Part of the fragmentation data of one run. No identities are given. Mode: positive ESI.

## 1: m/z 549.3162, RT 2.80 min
ion 116.0735: 8
ion 133.0491: 7
ion 136.0771: 28
ion 187.0206: 8
ion 187.1060: 7
ion 202.0824: 7
ion 215.1381: 100
ion 216.1456: 21
ion 243.1318: 8
ion 271.3312: 8
ion 276.0023: 8
ion 288.1295: 7
ion 288.1779: 7
ion 291.8242: 7
ion 310.0859: 7
ion 316.7532: 7
ion 322.1548: 8
ion 328.0845: 8
ion 338.2108: 7
ion 374.1791: 9
ion 378.2027: 10
ion 418.1534: 10
ion 432.0289: 8
ion 434.8700: 9
ion 479.6600: 7
ion 513.3125: 7
ion 521.0138: 8
ion 547.2902: 8

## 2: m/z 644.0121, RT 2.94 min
ion 80.9506: 11
ion 171.1216: 11
ion 182.9939: 11
ion 252.9722: 13
ion 263.1056: 10
ion 312.0373: 10
ion 342.1231: 11
ion 353.1795: 9
ion 413.9289: 11
ion 435.9991: 9
ion 451.0466: 10
ion 452.3559: 10
ion 479.0777: 9
ion 500.4430: 10
ion 510.4398: 9
ion 545.5059: 11
ion 546.0009: 9
ion 555.9299: 10
ion 561.0526: 12
ion 565.2697: 11
ion 580.0135: 12
ion 587.0463: 10
ion 622.8206: 12
ion 631.4047: 10
ion 637.2607: 12
ion 639.1147: 14
ion 642.1752: 9
ion 644.0192: 100

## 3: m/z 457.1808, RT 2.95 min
ion 86.0997: 7
ion 120.0772: 4
ion 144.0584: 7
ion 148.0807: 5
ion 161.0970: 5
ion 164.0707: 8
ion 170.0324: 6
ion 193.0622: 5
ion 199.1076: 7
ion 204.0822: 9
ion 214.9505: 4
ion 229.0532: 4
ion 272.0772: 5
ion 311.8962: 5
ion 314.0884: 11
ion 330.0906: 4
ion 330.1995: 11
ion 332.0623: 5
ion 332.0995: 100
ion 333.0984: 9
ion 333.1740: 5
ion 336.0108: 4
ion 357.2426: 8
ion 359.8846: 5
ion 372.0431: 5
ion 383.1737: 5
ion 412.8512: 4
ion 436.1382: 5

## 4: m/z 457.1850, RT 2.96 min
ion 123.0444: 10
ion 154.9474: 9
ion 164.0678: 10
ion 175.0281: 13
ion 186.0716: 11
ion 200.0461: 9
ion 228.1065: 9
ion 229.1559: 13
ion 256.9547: 9
ion 298.0326: 9
ion 314.1086: 9
ion 330.1935: 18
ion 332.0963: 100
ion 345.8157: 11
ion 353.1649: 9
ion 355.9118: 11
ion 357.1187: 11
ion 357.9739: 14
ion 371.4244: 9
ion 374.1070: 12
ion 382.0723: 9
ion 383.2567: 10
ion 392.1378: 11
ion 403.0142: 9
ion 412.9743: 9
ion 446.2022: 11
ion 454.7591: 11
ion 457.1854: 10

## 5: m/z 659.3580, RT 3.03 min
ion 175.0697: 14
ion 181.0983: 11
ion 184.1172: 6
ion 185.0914: 6
ion 203.1627: 6
ion 226.1275: 7
ion 226.1542: 8
ion 228.0981: 10
ion 229.1539: 49
ion 230.1524: 6
ion 244.1351: 8
ion 255.2330: 6
ion 268.1318: 15
ion 272.1671: 6
ion 323.9019: 6
ion 325.2249: 7
ion 333.1394: 13
ion 422.7184: 6
ion 423.6682: 6
ion 436.3449: 6
ion 443.4597: 7
ion 479.1215: 6
ion 479.7493: 6
ion 493.2557: 7
ion 516.4759: 7
ion 536.8021: 8
ion 650.8444: 12
ion 659.3549: 100

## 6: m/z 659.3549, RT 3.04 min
ion 144.0457: 8
ion 147.0728: 18
ion 157.0583: 10
ion 157.1013: 9
ion 201.1083: 8
ion 226.1520: 29
ion 228.0981: 14
ion 229.1539: 57
ion 230.1683: 9
ion 246.1078: 13
ion 313.1913: 9
ion 333.1457: 11
ion 376.2159: 9
ion 385.2166: 8
ion 393.1719: 10
ion 395.1209: 15
ion 396.2275: 10
ion 453.8318: 12
ion 487.2531: 11
ion 492.8677: 8
ion 545.7897: 8
ion 550.5388: 9
ion 552.0136: 8
ion 553.0987: 9
ion 595.9158: 9
ion 610.3450: 14
ion 649.3324: 9
ion 659.3546: 100

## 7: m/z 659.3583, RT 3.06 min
ion 157.0486: 6
ion 171.1172: 9
ion 175.0689: 19
ion 226.1543: 22
ion 228.0680: 11
ion 228.0924: 13
ion 229.1548: 50
ion 230.1625: 11
ion 268.1329: 7
ion 271.1248: 7
ion 298.9004: 8
ion 343.0846: 7
ion 355.1648: 10
ion 363.8061: 9
ion 379.0052: 6
ion 383.3697: 7
ion 430.2167: 13
ion 465.2016: 8
ion 493.2912: 9
ion 493.7893: 7
ion 572.3116: 10
ion 592.4797: 8
ion 593.8029: 8
ion 618.2688: 7
ion 618.3947: 7
ion 639.2688: 8
ion 646.0788: 8
ion 659.3586: 100

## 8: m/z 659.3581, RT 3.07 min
ion 129.0613: 7
ion 129.1045: 8
ion 147.0754: 8
ion 157.0667: 9
ion 159.0642: 6
ion 175.0721: 11
ion 185.0905: 10
ion 199.1090: 11
ion 226.1530: 21
ion 227.1622: 6
ion 228.0948: 10
ion 229.0965: 7
ion 229.1537: 25
ion 230.1424: 7
ion 268.1309: 6
ion 333.1412: 7
ion 379.9102: 5
ion 385.1769: 6
ion 463.1759: 5
ion 477.5460: 6
ion 493.2906: 7
ion 511.2856: 8
ion 512.7832: 7
ion 531.3266: 6
ion 559.3193: 6
ion 573.3029: 7
ion 645.3552: 5
ion 659.3621: 100

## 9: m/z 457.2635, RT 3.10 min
ion 86.0980: 12
ion 130.0698: 11
ion 132.1040: 22
ion 162.0553: 10
ion 187.1480: 12
ion 189.0750: 9
ion 197.1263: 15
ion 228.1675: 9
ion 233.1499: 100
ion 299.6734: 13
ion 318.1640: 10
ion 326.1637: 36
ion 329.2296: 11
ion 329.3163: 11
ion 360.9874: 12
ion 368.1783: 10
ion 379.1278: 11
ion 380.8051: 10
ion 388.1604: 10
ion 412.8643: 11
ion 414.0982: 13
ion 421.1790: 10
ion 433.1427: 12
ion 437.6854: 10
ion 439.2609: 22
ion 450.6801: 15
ion 454.9118: 11
ion 457.2615: 32

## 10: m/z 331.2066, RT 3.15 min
ion 86.0998: 9
ion 87.0452: 9
ion 105.0324: 8
ion 109.0676: 10
ion 123.0830: 8
ion 124.0732: 12
ion 149.0573: 13
ion 186.0081: 9
ion 187.0972: 14
ion 202.9683: 9
ion 209.0940: 15
ion 214.1399: 11
ion 223.1080: 8
ion 224.0687: 9
ion 226.9522: 9
ion 232.1389: 8
ion 251.1018: 10
ion 252.9039: 9
ion 254.7112: 9
ion 260.0785: 11
ion 262.0566: 8
ion 264.8177: 9
ion 271.9294: 10
ion 297.1992: 14
ion 301.1113: 9
ion 308.0222: 13
ion 309.9314: 9
ion 331.2065: 100

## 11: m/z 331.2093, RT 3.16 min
ion 85.0247: 7
ion 116.9849: 5
ion 121.1024: 5
ion 129.1036: 6
ion 143.0229: 5
ion 154.9376: 6
ion 158.9285: 6
ion 173.0819: 7
ion 177.1324: 7
ion 192.9263: 7
ion 231.0981: 5
ion 241.1228: 5
ion 243.9350: 5
ion 248.0021: 8
ion 253.1905: 8
ion 254.9079: 6
ion 260.9372: 6
ion 273.0245: 6
ion 276.9315: 10
ion 287.1266: 8
ion 290.9982: 6
ion 296.9469: 9
ion 310.0267: 5
ion 315.0521: 5
ion 316.1420: 7
ion 318.6565: 7
ion 329.1864: 16
ion 331.2057: 100

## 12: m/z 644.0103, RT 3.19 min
ion 75.0479: 7
ion 169.1015: 6
ion 178.0537: 8
ion 196.1027: 6
ion 223.0387: 6
ion 248.0683: 6
ion 293.0121: 6
ion 293.2130: 6
ion 316.2797: 7
ion 362.1549: 6
ion 371.8870: 7
ion 403.0092: 7
ion 431.7269: 7
ion 440.4691: 7
ion 477.4664: 6
ion 492.4385: 6
ion 501.0417: 9
ion 509.1942: 7
ion 551.4488: 7
ion 554.4765: 7
ion 563.4611: 10
ion 583.0974: 8
ion 588.3111: 6
ion 598.5078: 8
ion 601.0386: 6
ion 640.4657: 6
ion 640.6622: 7
ion 644.0099: 100

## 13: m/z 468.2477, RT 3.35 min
ion 110.0711: 10
ion 140.0663: 10
ion 173.0905: 8
ion 187.0304: 8
ion 197.0078: 8
ion 210.1164: 10
ion 211.1212: 15
ion 234.0927: 10
ion 285.1593: 58
ion 294.1149: 8
ion 299.9393: 9
ion 300.2662: 8
ion 318.1802: 8
ion 324.3971: 8
ion 343.1718: 17
ion 344.1705: 100
ion 345.1897: 10
ion 368.3072: 8
ion 376.9018: 8
ion 418.3246: 8
ion 420.9316: 8
ion 432.9595: 12
ion 450.1212: 8
ion 452.8811: 12
ion 461.2010: 12
ion 466.2285: 17
ion 466.2897: 14
ion 468.2514: 80

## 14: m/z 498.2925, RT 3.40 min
ion 84.0473: 24
ion 101.0727: 42
ion 160.1319: 30
ion 171.0374: 8
ion 183.1134: 40
ion 197.1265: 16
ion 205.0886: 9
ion 211.1088: 24
ion 225.1204: 8
ion 250.0444: 8
ion 270.1834: 42
ion 271.1646: 48
ion 272.1662: 9
ion 277.0002: 8
ion 288.1891: 28
ion 312.1756: 10
ion 339.1613: 100
ion 339.3726: 8
ion 340.1759: 14
ion 342.9281: 8
ion 351.8457: 8
ion 374.2032: 9
ion 403.2504: 9
ion 452.2474: 13
ion 453.7054: 8
ion 456.0301: 8
ion 475.1073: 8
ion 498.2893: 25

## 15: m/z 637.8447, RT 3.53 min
ion 120.0797: 9
ion 185.1667: 10
ion 186.0818: 12
ion 226.1125: 9
ion 229.1256: 12
ion 229.1542: 100
ion 230.1534: 12
ion 267.1576: 8
ion 307.1704: 7
ion 341.2139: 13
ion 355.1548: 9
ion 358.1964: 12
ion 395.0367: 7
ion 408.2337: 6
ion 472.9579: 7
ion 475.3798: 7
ion 497.2727: 7
ion 502.2283: 8
ion 524.2714: 10
ion 545.3127: 24
ion 583.3051: 29
ion 584.3326: 9
ion 586.9777: 9
ion 592.0665: 7
ion 597.3357: 7
ion 602.8386: 7
ion 634.3188: 9
ion 637.8381: 8

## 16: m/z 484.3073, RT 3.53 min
ion 98.0649: 5
ion 120.0815: 5
ion 168.1057: 11
ion 179.0193: 7
ion 180.0981: 9
ion 188.0018: 7
ion 188.1427: 6
ion 193.1560: 6
ion 215.2093: 6
ion 258.0415: 5
ion 274.1225: 5
ion 302.0775: 6
ion 302.9179: 6
ion 366.7164: 5
ion 367.0879: 7
ion 367.3288: 7
ion 371.0019: 6
ion 374.9807: 6
ion 388.1903: 10
ion 399.6597: 7
ion 422.1789: 6
ion 447.8357: 7
ion 457.1514: 7
ion 466.2595: 6
ion 468.0544: 5
ion 472.4937: 6
ion 482.1601: 9
ion 484.3087: 100

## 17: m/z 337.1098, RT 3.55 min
ion 76.0418: 41
ion 86.0997: 50
ion 125.0802: 39
ion 133.0873: 43
ion 155.0359: 38
ion 171.1210: 66
ion 189.0877: 39
ion 200.0607: 52
ion 218.9467: 39
ion 253.1662: 50
ion 263.0143: 34
ion 270.8841: 36
ion 271.1677: 36
ion 275.1068: 89
ion 279.0828: 34
ion 292.9133: 36
ion 293.6769: 59
ion 296.1650: 52
ion 296.9022: 41
ion 309.1768: 54
ion 311.7147: 61
ion 311.9921: 61
ion 317.2812: 45
ion 318.9023: 43
ion 322.1519: 39
ion 322.9358: 43
ion 327.1597: 41
ion 331.2157: 100

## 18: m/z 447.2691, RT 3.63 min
ion 84.0854: 5
ion 159.1211: 5
ion 199.1415: 4
ion 202.1276: 5
ion 214.9269: 10
ion 226.9252: 6
ion 243.1265: 6
ion 251.1873: 5
ion 260.0865: 6
ion 284.2167: 5
ion 290.0731: 6
ion 313.1444: 5
ion 322.6895: 6
ion 354.1307: 6
ion 365.2424: 5
ion 383.1028: 5
ion 385.1498: 10
ion 415.0366: 8
ion 419.1001: 4
ion 420.8912: 6
ion 426.1864: 5
ion 429.3368: 4
ion 433.1631: 4
ion 438.6975: 6
ion 442.5140: 5
ion 444.0890: 5
ion 445.1958: 10
ion 447.2708: 100

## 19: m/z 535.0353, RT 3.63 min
ion 137.9738: 3
ion 144.0889: 4
ion 183.9491: 13
ion 188.0705: 19
ion 189.0736: 4
ion 201.9595: 4
ion 205.1089: 3
ion 252.8557: 3
ion 293.9556: 7
ion 301.9824: 6
ion 302.9867: 52
ion 303.9884: 4
ion 304.9903: 5
ion 311.9696: 4
ion 319.9940: 9
ion 320.9846: 5
ion 343.9608: 3
ion 347.9672: 9
ion 348.9753: 40
ion 349.9812: 3
ion 350.9721: 5
ion 352.9575: 3
ion 366.9909: 7
ion 468.1212: 3
ion 492.5222: 3
ion 533.0258: 5
ion 533.2772: 5
ion 535.0339: 100

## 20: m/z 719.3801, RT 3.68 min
ion 114.0623: 10
ion 126.0568: 24
ion 136.0761: 13
ion 136.9236: 14
ion 138.0557: 12
ion 166.0501: 10
ion 168.0705: 11
ion 204.0847: 100
ion 205.0943: 14
ion 251.1140: 12
ion 251.2798: 14
ion 299.1356: 13
ion 360.1084: 11
ion 369.6564: 9
ion 434.1395: 9
ion 447.2005: 19
ion 447.8639: 11
ion 449.1349: 9
ion 476.6553: 12
ion 495.4355: 10
ion 518.2413: 11
ion 534.7500: 10
ion 563.6285: 12
ion 564.0410: 10
ion 624.0483: 10
ion 701.8441: 12
ion 704.3649: 16
ion 716.9803: 11

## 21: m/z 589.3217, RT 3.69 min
ion 164.0699: 4
ion 343.1646: 100
ion 344.1671: 21
ion 464.2166: 5
ion 465.2290: 5
ion 587.2859: 6

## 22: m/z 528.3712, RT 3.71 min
ion 137.0248: 7
ion 145.1128: 8
ion 166.0832: 7
ion 180.1000: 9
ion 188.1461: 9
ion 197.0804: 7
ion 214.2082: 7
ion 242.9367: 7
ion 267.1478: 9
ion 270.1624: 8
ion 271.1051: 7
ion 283.9214: 7
ion 303.9234: 7
ion 332.1227: 6
ion 405.8814: 9
ion 429.3999: 8
ion 432.8965: 6
ion 435.9271: 8
ion 446.5197: 11
ion 452.1815: 6
ion 467.7509: 9
ion 480.8707: 8
ion 521.2472: 8
ion 522.2997: 7
ion 525.3181: 11
ion 525.3994: 10
ion 526.3721: 8
ion 528.3688: 100

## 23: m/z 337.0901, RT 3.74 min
ion 86.1014: 54
ion 91.0572: 55
ion 119.1023: 50
ion 124.0798: 54
ion 127.0465: 79
ion 132.9293: 50
ion 152.0707: 46
ion 156.0602: 50
ion 180.0994: 45
ion 193.0001: 45
ion 201.1658: 100
ion 216.0455: 52
ion 216.9822: 46
ion 221.1294: 48
ion 232.9177: 57
ion 247.0374: 59
ion 256.1551: 57
ion 257.1078: 89
ion 265.0743: 66
ion 269.1395: 70
ion 280.0693: 48
ion 295.1494: 59
ion 296.1558: 46
ion 301.1334: 45
ion 306.1581: 63
ion 319.1619: 73
ion 327.1859: 54
ion 328.6653: 45

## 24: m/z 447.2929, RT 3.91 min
ion 121.1033: 11
ion 129.1013: 7
ion 177.1734: 9
ion 185.1594: 8
ion 193.0390: 8
ion 197.9709: 7
ion 201.0058: 11
ion 213.0336: 7
ion 217.1229: 8
ion 217.1756: 7
ion 232.0306: 7
ion 294.9506: 10
ion 304.1929: 7
ion 309.1974: 7
ion 310.0809: 14
ion 315.1341: 7
ion 339.3670: 7
ion 343.0928: 8
ion 350.9395: 7
ion 352.1094: 7
ion 358.7497: 8
ion 383.1856: 7
ion 396.1481: 7
ion 404.9775: 9
ion 418.0318: 7
ion 422.3204: 8
ion 428.1164: 9
ion 447.2900: 100

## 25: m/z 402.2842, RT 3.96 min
ion 85.1053: 3
ion 121.1070: 4
ion 139.1418: 3
ion 141.1262: 3
ion 144.1039: 5
ion 151.9778: 3
ion 153.0503: 3
ion 155.1452: 10
ion 156.1459: 5
ion 163.1449: 10
ion 207.1502: 3
ion 216.1170: 3
ion 232.9337: 3
ion 239.9713: 3
ion 287.1342: 4
ion 307.1786: 3
ion 321.7271: 3
ion 325.1992: 5
ion 332.9428: 3
ion 337.9969: 4
ion 342.0941: 3
ion 344.9319: 3
ion 356.0976: 3
ion 391.4607: 3
ion 399.4344: 3
ion 400.2696: 4
ion 400.3345: 3
ion 402.2842: 100

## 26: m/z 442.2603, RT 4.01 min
ion 87.0290: 9
ion 107.0854: 8
ion 124.0516: 7
ion 125.0547: 8
ion 133.1015: 9
ion 138.0465: 6
ion 144.1008: 14
ion 147.0801: 11
ion 160.1245: 7
ion 169.0935: 13
ion 171.0768: 8
ion 175.1033: 7
ion 187.1437: 6
ion 191.1772: 9
ion 249.9603: 6
ion 253.1576: 6
ion 295.1979: 6
ion 300.0617: 6
ion 310.0230: 6
ion 320.1666: 14
ion 347.1206: 9
ion 348.6816: 8
ion 349.1618: 6
ion 372.7061: 9
ion 388.0898: 7
ion 408.4361: 7
ion 420.8613: 11
ion 442.2592: 100

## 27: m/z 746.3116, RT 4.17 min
ion 86.0938: 7
ion 89.0633: 7
ion 159.0971: 7
ion 161.0477: 9
ion 171.1123: 9
ion 253.1320: 13
ion 255.1160: 7
ion 272.9190: 9
ion 297.1224: 100
ion 298.1302: 26
ion 299.1345: 10
ion 301.1160: 9
ion 336.8841: 10
ion 343.0269: 7
ion 344.1020: 8
ion 355.2600: 10
ion 401.1112: 7
ion 410.1473: 7
ion 459.1790: 8
ion 491.4611: 8
ion 531.5462: 7
ion 556.2524: 8
ion 583.2562: 85
ion 584.2573: 19
ion 640.0822: 7
ion 685.2073: 8
ion 738.3965: 8
ion 744.3854: 8

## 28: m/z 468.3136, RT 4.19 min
ion 76.0366: 10
ion 138.1250: 8
ion 147.1176: 10
ion 156.0795: 10
ion 157.0998: 10
ion 158.1579: 10
ion 159.0833: 12
ion 163.1514: 10
ion 170.1090: 10
ion 199.0217: 9
ion 201.1013: 8
ion 224.1243: 10
ion 296.9860: 9
ion 299.1395: 9
ion 304.9268: 8
ion 334.1341: 9
ion 337.2506: 21
ion 361.2894: 10
ion 378.8394: 11
ion 385.2475: 11
ion 386.7219: 11
ion 389.6585: 8
ion 403.1611: 9
ion 411.2031: 9
ion 412.2833: 13
ion 449.3062: 10
ion 452.3315: 9
ion 468.3109: 100

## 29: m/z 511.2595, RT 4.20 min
ion 129.0699: 55
ion 130.0649: 44
ion 142.1273: 45
ion 159.1145: 80
ion 192.0766: 41
ion 212.0264: 52
ion 213.1628: 45
ion 228.9679: 42
ion 253.2271: 61
ion 312.9070: 41
ion 319.2071: 61
ion 321.2534: 100
ion 339.2725: 63
ion 401.1384: 41
ion 415.1560: 44
ion 420.1038: 45
ion 428.8212: 49
ion 447.0013: 45
ion 447.6778: 62
ion 448.0551: 54
ion 456.3058: 70
ion 456.3553: 45
ion 473.0590: 46
ion 488.1275: 44
ion 491.1745: 41
ion 502.2045: 46
ion 508.2943: 46
ion 509.2936: 41

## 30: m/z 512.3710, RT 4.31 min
ion 76.0423: 10
ion 146.9862: 3
ion 159.1135: 4
ion 162.1096: 3
ion 164.9375: 4
ion 168.1067: 3
ion 195.0232: 4
ion 206.1153: 3
ion 233.1397: 7
ion 263.0741: 3
ion 273.1821: 5
ion 288.0697: 4
ion 316.9878: 4
ion 322.1115: 3
ion 359.1849: 3
ion 382.1570: 3
ion 402.2585: 4
ion 404.3510: 3
ion 441.8685: 4
ion 471.8148: 6
ion 478.0169: 6
ion 481.1060: 3
ion 485.2500: 4
ion 486.8037: 5
ion 489.0543: 3
ion 490.3246: 3
ion 508.7322: 4
ion 512.3760: 100

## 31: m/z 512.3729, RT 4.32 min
ion 76.0423: 6
ion 79.0536: 4
ion 94.0744: 4
ion 150.0098: 4
ion 159.0123: 4
ion 162.1078: 3
ion 181.1003: 6
ion 206.1186: 3
ion 218.1186: 5
ion 226.1059: 4
ion 232.1310: 3
ion 234.1352: 4
ion 266.1267: 3
ion 270.9506: 4
ion 280.9181: 4
ion 312.0149: 4
ion 313.1676: 4
ion 320.8837: 3
ion 341.0671: 4
ion 369.3522: 3
ion 395.0794: 4
ion 397.2936: 5
ion 464.8255: 4
ion 465.4638: 4
ion 473.1323: 4
ion 509.7990: 4
ion 510.3378: 4
ion 512.3740: 100

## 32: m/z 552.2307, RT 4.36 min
ion 163.1466: 5
ion 175.1495: 8
ion 251.0902: 4
ion 272.9999: 5
ion 395.2250: 27
ion 396.2249: 5
ion 413.2368: 53
ion 414.2391: 18
ion 431.2490: 30
ion 449.2606: 7
ion 493.1957: 29
ion 494.1998: 5
ion 495.2225: 4
ion 511.2053: 38
ion 512.2079: 15
ion 529.1390: 4
ion 529.2139: 100
ion 530.1556: 5
ion 530.2179: 38
ion 531.2191: 8

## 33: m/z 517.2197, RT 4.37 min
ion 142.9383: 99
ion 160.9450: 10
ion 161.1406: 11
ion 162.1145: 16
ion 173.0873: 8
ion 178.9557: 9
ion 204.0927: 8
ion 266.9154: 8
ion 272.0253: 10
ion 347.2501: 9
ion 355.1702: 8
ion 356.1709: 10
ion 358.3073: 13
ion 360.1122: 8
ion 372.9423: 10
ion 400.8925: 8
ion 416.0174: 12
ion 463.4906: 8
ion 468.9903: 8
ion 472.0587: 8
ion 475.1729: 8
ion 491.1734: 13
ion 492.0063: 8
ion 495.0030: 11
ion 495.2779: 8
ion 498.7541: 11
ion 514.2707: 11
ion 517.2222: 100

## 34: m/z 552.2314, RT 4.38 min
ion 249.0771: 5
ion 317.0503: 4
ion 395.2255: 24
ion 396.2253: 6
ion 413.2370: 45
ion 414.2401: 9
ion 431.2447: 25
ion 432.2519: 9
ion 449.2591: 5
ion 493.1978: 18
ion 494.1952: 6
ion 511.2025: 34
ion 512.2021: 4
ion 513.2010: 6
ion 529.2159: 100
ion 530.2217: 30
ion 531.2119: 10
ion 552.2263: 4

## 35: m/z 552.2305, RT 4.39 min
ion 269.1031: 5
ion 395.2283: 16
ion 396.2226: 5
ion 396.2417: 4
ion 413.2389: 51
ion 414.2395: 13
ion 431.2442: 38
ion 432.2462: 4
ion 449.2641: 6
ion 450.2657: 4
ion 493.1901: 25
ion 494.2017: 10
ion 511.2020: 43
ion 512.2074: 11
ion 513.2023: 9
ion 529.2129: 100
ion 530.2231: 34
ion 531.2186: 22
ion 552.2371: 7

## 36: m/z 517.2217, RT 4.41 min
ion 97.9922: 5
ion 142.8658: 5
ion 142.9378: 100
ion 147.0595: 6
ion 160.9495: 11
ion 163.1444: 5
ion 183.1171: 6
ion 187.1496: 5
ion 201.1660: 6
ion 305.1812: 5
ion 315.2360: 5
ion 346.2448: 6
ion 349.2214: 6
ion 353.9818: 5
ion 357.2739: 5
ion 365.0131: 5
ion 368.7025: 5
ion 419.7446: 5
ion 426.8777: 5
ion 429.0435: 6
ion 435.2550: 7
ion 437.2579: 7
ion 467.9701: 5
ion 476.2115: 5
ion 485.1160: 5
ion 498.3314: 5
ion 514.8115: 7
ion 517.2189: 64

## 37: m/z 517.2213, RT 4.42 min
ion 95.0815: 7
ion 109.1023: 5
ion 136.0813: 5
ion 142.9379: 100
ion 143.9303: 6
ion 145.0997: 7
ion 148.0828: 7
ion 160.9212: 6
ion 168.1114: 5
ion 180.0451: 5
ion 201.0642: 5
ion 239.1494: 5
ion 255.1515: 5
ion 260.8778: 8
ion 262.1870: 6
ion 269.2006: 5
ion 270.1004: 7
ion 322.0794: 5
ion 323.8734: 5
ion 328.1071: 5
ion 407.2140: 5
ion 424.4734: 5
ion 440.0632: 6
ion 474.3376: 5
ion 479.7085: 5
ion 488.2431: 5
ion 515.5912: 7
ion 517.2195: 57

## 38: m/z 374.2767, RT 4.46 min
ion 95.0868: 9
ion 135.1149: 12
ion 146.1020: 9
ion 147.1172: 6
ion 149.0577: 7
ion 149.1354: 10
ion 158.0968: 7
ion 159.1172: 12
ion 161.1339: 16
ion 173.1371: 6
ion 185.1319: 6
ion 193.1168: 7
ion 195.1417: 9
ion 201.1627: 12
ion 209.1350: 7
ion 212.1527: 7
ion 213.1632: 11
ion 249.1797: 6
ion 254.2012: 10
ion 293.1135: 6
ion 327.2715: 6
ion 334.3831: 7
ion 341.9957: 6
ion 355.2635: 100
ion 356.2653: 17
ion 357.2729: 52
ion 358.2798: 14
ion 374.2740: 11

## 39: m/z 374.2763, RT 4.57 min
ion 145.1019: 6
ion 159.1157: 6
ion 185.1323: 5
ion 199.1480: 7
ion 213.1640: 6
ion 227.1788: 5
ion 239.1786: 9
ion 245.1528: 9
ion 254.2017: 5
ion 337.2531: 7
ion 355.2622: 100
ion 356.2661: 30
ion 357.2711: 4
ion 374.2769: 10

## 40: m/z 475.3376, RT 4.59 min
ion 123.0551: 19
ion 205.0938: 5
ion 207.1420: 6
ion 256.2234: 8
ion 267.1343: 9
ion 275.0461: 6
ion 277.1633: 7
ion 299.1415: 11
ion 310.1764: 6
ion 311.0999: 6
ion 322.1324: 5
ion 356.2695: 8
ion 357.1375: 7
ion 376.1118: 6
ion 381.4036: 8
ion 401.2666: 9
ion 415.7528: 6
ion 419.2582: 8
ion 428.7721: 5
ion 429.1680: 8
ion 430.0700: 11
ion 437.2718: 13
ion 439.0078: 6
ion 446.1925: 5
ion 456.2800: 6
ion 465.2512: 26
ion 473.3220: 8
ion 475.3365: 100

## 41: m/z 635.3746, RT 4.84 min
ion 129.1026: 6
ion 140.0671: 8
ion 178.0204: 6
ion 230.8956: 7
ion 231.9804: 6
ion 252.9853: 9
ion 264.9062: 8
ion 274.9841: 11
ion 285.1956: 8
ion 299.1052: 7
ion 302.1895: 6
ion 329.0020: 7
ion 338.8554: 6
ion 357.2844: 6
ion 413.6664: 10
ion 422.6966: 8
ion 432.1836: 7
ion 459.3466: 35
ion 460.3426: 21
ion 500.7631: 11
ion 509.7133: 12
ion 517.2330: 7
ion 528.0331: 8
ion 532.0062: 6
ion 535.8636: 7
ion 572.8502: 7
ion 632.3625: 9
ion 635.3738: 100

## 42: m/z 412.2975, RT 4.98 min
ion 88.0435: 17
ion 89.1092: 18
ion 107.0521: 25
ion 123.1200: 24
ion 135.1225: 24
ion 136.9319: 23
ion 145.0473: 16
ion 147.1180: 16
ion 163.1486: 22
ion 164.1424: 17
ion 190.9265: 17
ion 217.1317: 29
ion 223.2029: 17
ion 229.9822: 20
ion 319.9736: 22
ion 329.2133: 22
ion 351.2123: 22
ion 353.1693: 16
ion 353.8742: 17
ion 373.0935: 24
ion 378.3796: 28
ion 378.6599: 18
ion 379.0855: 24
ion 389.0380: 25
ion 398.0264: 25
ion 399.0461: 19
ion 404.3344: 25
ion 410.2970: 100

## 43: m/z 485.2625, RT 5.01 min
ion 88.0398: 7
ion 134.9269: 7
ion 139.1230: 6
ion 161.8990: 7
ion 162.1125: 100
ion 163.1139: 18
ion 169.1071: 8
ion 180.9553: 7
ion 221.1372: 6
ion 292.9609: 8
ion 309.1042: 7
ion 324.1597: 10
ion 328.8392: 8
ion 350.8869: 7
ion 357.1122: 8
ion 358.1669: 9
ion 359.1326: 9
ion 369.3331: 7
ion 409.4895: 7
ion 426.2067: 13
ion 431.0145: 7
ion 439.0471: 8
ion 450.3065: 7
ion 451.6791: 7
ion 455.0607: 8
ion 471.3700: 7
ion 483.4101: 8
ion 485.2654: 23

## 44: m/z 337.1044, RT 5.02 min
ion 84.9606: 5
ion 122.0342: 5
ion 141.1668: 6
ion 150.0232: 7
ion 166.0868: 8
ion 181.0610: 7
ion 185.0671: 5
ion 188.0922: 7
ion 203.0198: 6
ion 204.0266: 6
ion 215.9965: 5
ion 258.0844: 6
ion 258.1494: 6
ion 274.1320: 6
ion 274.1498: 7
ion 288.9958: 5
ion 293.1371: 10
ion 296.1594: 10
ion 300.9556: 5
ion 302.0808: 9
ion 314.2122: 6
ion 315.1286: 8
ion 319.1546: 7
ion 320.1607: 8
ion 327.1043: 6
ion 328.7292: 6
ion 330.9249: 6
ion 337.1028: 100

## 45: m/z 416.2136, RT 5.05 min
ion 119.0857: 100
ion 120.0906: 9
ion 135.0805: 10
ion 281.1375: 4

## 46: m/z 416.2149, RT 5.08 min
ion 79.0582: 8
ion 81.0359: 9
ion 109.0644: 6
ion 119.0863: 100
ion 120.0899: 5
ion 135.0798: 20
ion 161.0181: 6
ion 162.1337: 6
ion 171.1087: 6
ion 186.0719: 5
ion 199.1438: 6
ion 205.1548: 6
ion 220.9758: 5
ion 273.1631: 9
ion 275.9989: 6
ion 285.2546: 9
ion 320.0407: 7
ion 320.3371: 8
ion 331.2119: 6
ion 339.2295: 6
ion 350.8844: 6
ion 355.1188: 6
ion 364.3088: 6
ion 366.9877: 8
ion 383.2040: 10
ion 387.0966: 6
ion 388.2780: 6
ion 392.1473: 9

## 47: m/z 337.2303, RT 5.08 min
ion 79.0451: 21
ion 81.0743: 15
ion 84.0486: 12
ion 100.0225: 13
ion 104.1028: 15
ion 123.8815: 12
ion 130.9996: 14
ion 137.0593: 19
ion 148.0917: 15
ion 162.1147: 10
ion 190.0033: 13
ion 194.9801: 15
ion 195.0465: 14
ion 200.0356: 13
ion 206.9807: 12
ion 221.2102: 10
ion 226.1232: 17
ion 227.1156: 18
ion 254.0468: 14
ion 288.1361: 16
ion 293.8391: 12
ion 294.0105: 14
ion 295.1415: 14
ion 331.2185: 18
ion 333.1350: 12
ion 335.1519: 11
ion 335.2175: 12
ion 337.2337: 100

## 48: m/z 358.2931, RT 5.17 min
ion 85.0317: 19
ion 93.0393: 5
ion 95.0864: 6
ion 135.1205: 5
ion 147.1160: 24
ion 149.1043: 5
ion 159.1113: 4
ion 161.1320: 12
ion 167.1126: 7
ion 173.1319: 7
ion 175.1500: 6
ion 187.1446: 7
ion 189.1643: 5
ion 199.0294: 5
ion 199.1462: 7
ion 215.1788: 7
ion 216.1794: 7
ion 229.1957: 7
ion 275.1545: 5
ion 275.1917: 9
ion 297.2090: 8
ion 299.2245: 6
ion 307.1580: 5
ion 321.2545: 6
ion 333.9487: 5
ion 341.2419: 5
ion 356.2818: 5
ion 358.2900: 100

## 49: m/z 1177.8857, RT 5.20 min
ion 357.2788: 100
ion 358.2819: 25
ion 375.2898: 11
ion 785.5956: 31
ion 786.5994: 16
ion 787.6046: 5

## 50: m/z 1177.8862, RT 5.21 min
ion 357.2782: 100
ion 358.2815: 25
ion 375.2898: 12
ion 785.5941: 31
ion 786.5987: 17
ion 787.6065: 4

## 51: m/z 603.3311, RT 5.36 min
ion 111.0693: 7
ion 122.0639: 16
ion 140.0736: 11
ion 152.0706: 21
ion 165.0901: 25
ion 170.0783: 7
ion 188.0910: 76
ion 189.0946: 12
ion 206.1007: 7
ion 220.0321: 10
ion 294.0744: 9
ion 299.2595: 100
ion 300.2571: 22
ion 304.0788: 10
ion 345.6925: 8
ion 448.0024: 7
ion 449.0566: 8
ion 496.8127: 7
ion 500.2751: 11
ion 518.2893: 66
ion 518.7396: 7
ion 519.2839: 15
ion 548.2994: 8
ion 549.3207: 7
ion 566.3073: 25
ion 567.3161: 7
ion 584.3343: 13
ion 603.3383: 22

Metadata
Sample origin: Homo sapiens
MS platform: impact
Preparation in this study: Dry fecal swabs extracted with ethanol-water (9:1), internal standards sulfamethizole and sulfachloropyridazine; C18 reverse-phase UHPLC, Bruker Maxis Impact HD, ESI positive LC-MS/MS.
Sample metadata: clinical group: healthy; extract: ethanol-water (9:1); time: day 2; material: feces; method: C18 reverse phase, ESI positive, Maxis Impact HD
Dataset: Malawi Legume Study
Repository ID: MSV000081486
